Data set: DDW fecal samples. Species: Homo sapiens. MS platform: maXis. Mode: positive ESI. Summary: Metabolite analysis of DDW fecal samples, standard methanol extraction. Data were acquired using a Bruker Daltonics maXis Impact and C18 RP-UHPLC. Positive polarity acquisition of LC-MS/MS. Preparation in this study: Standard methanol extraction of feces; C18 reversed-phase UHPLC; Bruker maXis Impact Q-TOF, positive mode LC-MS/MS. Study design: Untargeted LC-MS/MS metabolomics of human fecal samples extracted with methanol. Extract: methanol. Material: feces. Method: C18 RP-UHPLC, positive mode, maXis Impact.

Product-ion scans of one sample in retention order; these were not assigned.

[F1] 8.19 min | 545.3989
545.4023 = 100
335.1909 = 7
317.1818 = 6
543.3143 = 3

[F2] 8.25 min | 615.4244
615.4237 = 100
613.4024 = 2

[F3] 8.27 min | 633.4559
633.4560 = 100
631.4236 = 12
337.0973 = 3

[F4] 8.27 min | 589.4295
589.4290 = 100
409.3485 = 16
411.3619 = 5
410.3488 = 4

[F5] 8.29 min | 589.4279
589.4285 = 100
409.3479 = 39
410.3498 = 13
587.3923 = 3
411.3599 = 3

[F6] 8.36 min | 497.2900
497.2883 = 100
495.3438 = 8
477.3341 = 3
154.0845 = 2
478.3458 = 2
495.2982 = 1

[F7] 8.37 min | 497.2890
497.2881 = 100
495.3385 = 8
168.0393 = 5
151.0076 = 3
477.3217 = 3
478.3497 = 3

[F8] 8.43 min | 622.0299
622.0296 = 100
540.0065 = 13
477.9899 = 4
558.0165 = 4
475.9942 = 3
393.9698 = 2
455.9877 = 2
413.9776 = 2
415.9724 = 2
331.9544 = 1
541.0111 = 1
351.9593 = 1
457.9847 = 1
289.9436 = 1
395.9690 = 1
329.9580 = 1
353.9558 = 1

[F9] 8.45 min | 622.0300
622.0297 = 100
540.0059 = 11
477.9893 = 4
558.0190 = 4
393.9710 = 3
475.9928 = 3
455.9872 = 2
413.9799 = 2
415.9743 = 2
541.0117 = 2
331.9532 = 1
351.9606 = 1
289.9433 = 1
329.9585 = 1
559.0220 = 1
457.9815 = 1
353.9535 = 1
478.9850 = 1

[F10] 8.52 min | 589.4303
589.4297 = 100
411.3631 = 42
412.3632 = 12
393.3513 = 5
429.3798 = 4
587.3978 = 4
575.5067 = 2

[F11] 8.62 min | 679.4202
679.4185 = 100
677.4510 = 3
495.4117 = 2
337.1983 = 2
496.4115 = 1

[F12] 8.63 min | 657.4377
323.1885 = 100
267.1239 = 87
471.2379 = 25
415.1704 = 22
527.3025 = 19
268.1284 = 16
324.1886 = 16
163.1129 = 13
149.0636 = 12
337.2090 = 12
433.1925 = 8
379.2527 = 8
219.1743 = 7
220.1758 = 7
416.1772 = 6
654.4654 = 6
472.2390 = 6
259.1699 = 5

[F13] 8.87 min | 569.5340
569.5343 = 100
317.2519 = 6
567.3919 = 5
331.2982 = 4
117.0361 = 4
311.2958 = 4
131.0905 = 4
127.0953 = 3
117.0761 = 3
313.2963 = 3
318.2629 = 2

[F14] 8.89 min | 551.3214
551.3210 = 100
477.2472 = 18
451.2701 = 9
549.3776 = 8
258.1539 = 7
276.1617 = 7
355.0707 = 7
495.2595 = 6
449.2507 = 5
313.2020 = 5
223.0611 = 5
277.1654 = 4
478.2487 = 4
225.0553 = 4
217.1205 = 4
549.3214 = 4

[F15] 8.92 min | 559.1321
559.1320 = 100
223.0624 = 3
301.0595 = 2
227.0391 = 2
287.0060 = 2
225.0495 = 2
357.0691 = 2
285.0161 = 2
355.0696 = 2
557.3777 = 1

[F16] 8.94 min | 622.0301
622.0297 = 100
540.0065 = 13
477.9889 = 5
558.0182 = 4
475.9933 = 3
455.9872 = 2
393.9718 = 2
413.9771 = 2
415.9725 = 2
541.0090 = 1
331.9539 = 1
351.9616 = 1
289.9450 = 1
353.9565 = 1
559.0253 = 1
291.9392 = 1
457.9875 = 1
478.9870 = 1
269.9375 = 1
329.9614 = 1
290.9269 = 1
333.9492 = 1

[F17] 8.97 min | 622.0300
622.0298 = 100
540.0070 = 12
477.9899 = 5
558.0175 = 4
475.9935 = 3
393.9712 = 3
455.9884 = 2
413.9763 = 2
415.9734 = 2
541.0082 = 2
331.9541 = 1
351.9600 = 1
289.9443 = 1
457.9834 = 1
478.9908 = 1
353.9559 = 1
287.9484 = 1
395.9691 = 1
290.9279 = 1
333.9517 = 1
373.9631 = 1

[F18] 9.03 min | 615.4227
615.4243 = 100
613.4302 = 11
337.1074 = 8
317.1767 = 7
427.3579 = 6
355.1923 = 4

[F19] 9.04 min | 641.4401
641.4340 = 100
311.2944 = 23
283.2621 = 10
639.4501 = 7
638.6147 = 6
284.2660 = 6
189.1101 = 5
455.3365 = 5
125.0998 = 5
638.4308 = 5

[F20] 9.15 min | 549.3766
549.3763 = 100
547.3569 = 14
547.4086 = 6
413.3806 = 5

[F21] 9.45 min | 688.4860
505.3506 = 100
209.0783 = 54
435.2014 = 40
503.3316 = 39
447.3001 = 23
686.4501 = 23
255.1572 = 17
686.9531 = 17
389.2403 = 16
189.1118 = 15
621.4290 = 15
157.1049 = 14
172.0118 = 14
227.1202 = 14
175.1331 = 14

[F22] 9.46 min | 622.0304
622.0302 = 100
540.0068 = 12
477.9895 = 5
558.0185 = 4
393.9715 = 3
475.9934 = 3
455.9882 = 2
415.9735 = 2
413.9782 = 2
541.0098 = 1
351.9604 = 1
331.9546 = 1
457.9852 = 1
289.9427 = 1
353.9567 = 1
478.9876 = 1
395.9687 = 1
287.9469 = 1

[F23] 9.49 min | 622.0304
622.0302 = 100
540.0072 = 12
477.9894 = 5
558.0178 = 4
475.9956 = 3
393.9711 = 3
455.9892 = 2
415.9713 = 2
413.9765 = 2
541.0086 = 2
331.9532 = 1
351.9612 = 1
289.9443 = 1
290.9293 = 1
353.9576 = 1
457.9846 = 1

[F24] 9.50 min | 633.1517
633.1514 = 100
357.0702 = 7
293.1700 = 3
355.0685 = 3
223.0682 = 2
248.1278 = 2
266.1418 = 2
299.0611 = 2
631.4862 = 2
631.4229 = 2
283.2656 = 2
356.0745 = 2
287.0174 = 2
286.0100 = 2

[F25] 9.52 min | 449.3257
449.3250 = 100
447.3289 = 25
429.3801 = 8
121.1003 = 7

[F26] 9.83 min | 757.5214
757.5222 = 100
755.5710 = 9
754.4899 = 4

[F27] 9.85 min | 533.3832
533.3837 = 100
531.3756 = 8
282.2724 = 4
411.3623 = 3

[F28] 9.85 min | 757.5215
757.5186 = 100
409.2607 = 6
457.3109 = 5
755.5372 = 4
429.3617 = 4

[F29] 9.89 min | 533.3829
533.3857 = 100
531.3665 = 8
282.2822 = 6
412.3622 = 5

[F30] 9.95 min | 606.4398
322.1664 = 100
276.1619 = 34
434.2914 = 32
304.1566 = 22
323.1720 = 20
606.4398 = 17
546.4227 = 10
435.2960 = 10
277.1610 = 10
258.1472 = 6
547.4195 = 5
388.2784 = 5
603.4203 = 4
280.1581 = 4
416.2807 = 4
604.4131 = 4
389.2969 = 3
189.1287 = 3
235.1344 = 3
245.1176 = 3
192.0588 = 3

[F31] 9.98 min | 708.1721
708.1718 = 100
357.0706 = 3
361.0278 = 2
705.4952 = 2
301.0559 = 2
225.0565 = 2
285.0119 = 2
358.0682 = 1
302.0594 = 1
704.6191 = 1
431.0887 = 1
706.4822 = 1
356.0708 = 1
299.0605 = 1

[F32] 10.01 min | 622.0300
622.0298 = 100
540.0069 = 12
477.9900 = 5
558.0172 = 4
475.9936 = 3
393.9701 = 2
455.9881 = 2
415.9735 = 2
413.9766 = 2
541.0090 = 1
331.9544 = 1
351.9601 = 1
289.9437 = 1
457.9839 = 1
478.9872 = 1
287.9493 = 1
291.9375 = 1
559.0237 = 1
373.9666 = 1

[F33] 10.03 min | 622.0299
622.0300 = 100
540.0063 = 12
477.9900 = 5
558.0170 = 4
475.9937 = 3
393.9719 = 3
455.9883 = 2
413.9757 = 2
541.0101 = 1
415.9741 = 1
331.9550 = 1
351.9612 = 1
289.9416 = 1
353.9557 = 1
457.9859 = 1
287.9492 = 1
478.9896 = 1
559.0225 = 1
291.9413 = 1

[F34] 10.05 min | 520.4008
250.1450 = 100
520.4008 = 62
191.1089 = 34
278.1386 = 28
296.1480 = 27
251.1476 = 22
408.2707 = 21
149.0964 = 15
232.1342 = 9
209.1178 = 9
297.1542 = 8
279.1421 = 7
190.1243 = 6
233.1387 = 6
219.1016 = 6
163.1134 = 5
237.1114 = 5
151.0742 = 4

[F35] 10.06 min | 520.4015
250.1441 = 100
520.4014 = 51
296.1508 = 28
278.1386 = 20
251.1471 = 19
191.1084 = 19
408.2778 = 16
149.0965 = 12
190.1235 = 12
209.1193 = 11
232.1342 = 11
163.1127 = 6
181.1222 = 5
208.1330 = 5
409.2788 = 4
297.1493 = 4
210.1215 = 3
192.1084 = 3
121.0994 = 3
188.1068 = 3
481.3669 = 3
279.1360 = 3
237.1097 = 3

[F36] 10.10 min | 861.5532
415.1772 = 100
527.3027 = 95
471.2384 = 94
528.3045 = 34
416.1782 = 29
472.2440 = 26
675.3481 = 19
563.2297 = 18
581.2394 = 18
619.2908 = 14
441.2993 = 12
731.4190 = 11
163.1129 = 11
219.1741 = 11
583.3678 = 11
267.1224 = 9
149.0601 = 8
637.2950 = 8
582.2422 = 8
858.1865 = 8
676.3521 = 7
859.1926 = 7
861.5585 = 6
620.2956 = 6
732.4220 = 5
417.1828 = 5
564.2411 = 5
205.1224 = 5
473.2502 = 4
584.3636 = 4
859.5743 = 4
529.3049 = 4
442.3038 = 4
638.3055 = 4
323.1915 = 3
621.3002 = 3

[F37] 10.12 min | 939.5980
939.5994 = 100
519.4056 = 2

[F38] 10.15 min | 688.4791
688.4789 = 100
628.4581 = 21
686.4572 = 17
629.4592 = 12
516.3229 = 11
308.1473 = 10
305.1776 = 6
576.3405 = 5
311.2945 = 5
685.4803 = 4
244.1311 = 4
577.3683 = 4

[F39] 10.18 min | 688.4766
688.4797 = 100
686.4586 = 15
628.4573 = 13
516.3254 = 8
308.1481 = 7

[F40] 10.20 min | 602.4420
602.4420 = 100
600.4216 = 31
395.3690 = 17
490.3162 = 12
413.3809 = 8
599.4635 = 7
317.1732 = 7
488.3005 = 6
159.1153 = 4
491.3158 = 4
378.1898 = 4
396.3715 = 3
